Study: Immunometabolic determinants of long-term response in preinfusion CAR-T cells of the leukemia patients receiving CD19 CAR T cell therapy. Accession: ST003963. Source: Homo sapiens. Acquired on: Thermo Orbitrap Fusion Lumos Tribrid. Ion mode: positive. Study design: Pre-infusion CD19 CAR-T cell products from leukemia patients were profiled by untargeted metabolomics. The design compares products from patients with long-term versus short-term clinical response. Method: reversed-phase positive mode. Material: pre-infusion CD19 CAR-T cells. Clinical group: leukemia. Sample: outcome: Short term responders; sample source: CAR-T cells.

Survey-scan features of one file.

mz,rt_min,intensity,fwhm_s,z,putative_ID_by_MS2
629.5507,11.96,3.0e6,5,1,
911.5614,11.96,2.1e6,4,1,C47H85NaO13P+
614.6435,11.96,1.9e6,7,-,
830.5679,11.97,2.0e6,8,-,
130.1590,11.97,1.5e6,2,-,
122.0964,11.98,1.3e7,3,1,C8H12N+
226.9516,11.98,1.3e7,3,1,
202.2165,11.98,7.6e6,3,1,
158.9640,11.98,2.2e6,5,-,
124.0869,11.98,2.1e6,2,-,
118.0862,11.99,2.9e7,4,1,
430.9139,11.99,4.4e6,3,1,
362.9265,11.99,3.2e6,3,1,
498.9015,11.99,2.0e6,3,-,
782.5686,12.00,1.6e7,10,1,C42H82NNaO8P+
780.5520,12.00,8.9e6,8,1,C42H80NO8P [M+Na]+
810.5973,12.00,4.8e6,10,1,
806.5685,12.00,4.2e6,10,1,C46H80NO8P [M+H]+
804.5518,12.00,1.8e6,9,1,
758.5700,12.01,4.7e7,10,1,C42H81NO8P+
760.5844,12.01,4.1e7,11,1,
788.6158,12.01,1.5e7,11,1,PC 36:1; C44H86NO8P [M+H]+
786.6003,12.01,1.3e7,11,1,PC 36:2; C44H84NO8P [M+H]+
784.5843,12.01,1.2e7,10,1,
808.5845,12.01,1.0e7,10,1,
734.5700,12.01,9.2e6,10,1,
703.5753,12.01,4.0e6,10,1,
756.5533,12.01,3.3e6,9,1,
814.6322,12.01,2.7e6,11,1,C46H88NO8P [M+H]+
746.6068,12.01,2.6e6,12,1,
834.5999,12.01,2.6e6,11,1,PC 40:6; C48H84NO8P [M+H]+
832.5842,12.01,2.4e6,10,1,PC 40:7; C48H82NO8P [M+H]+
813.6842,12.01,2.2e6,11,-,
124.0869,12.03,3.7e6,3,-,
123.0402,12.03,1.6e6,2,1,
184.9857,12.04,5.9e6,4,1,
102.0338,12.04,4.1e6,2,-,
151.0353,12.04,3.3e6,4,1,
100.5099,12.04,2.0e6,7,-,
239.9668,12.04,1.6e6,3,-,
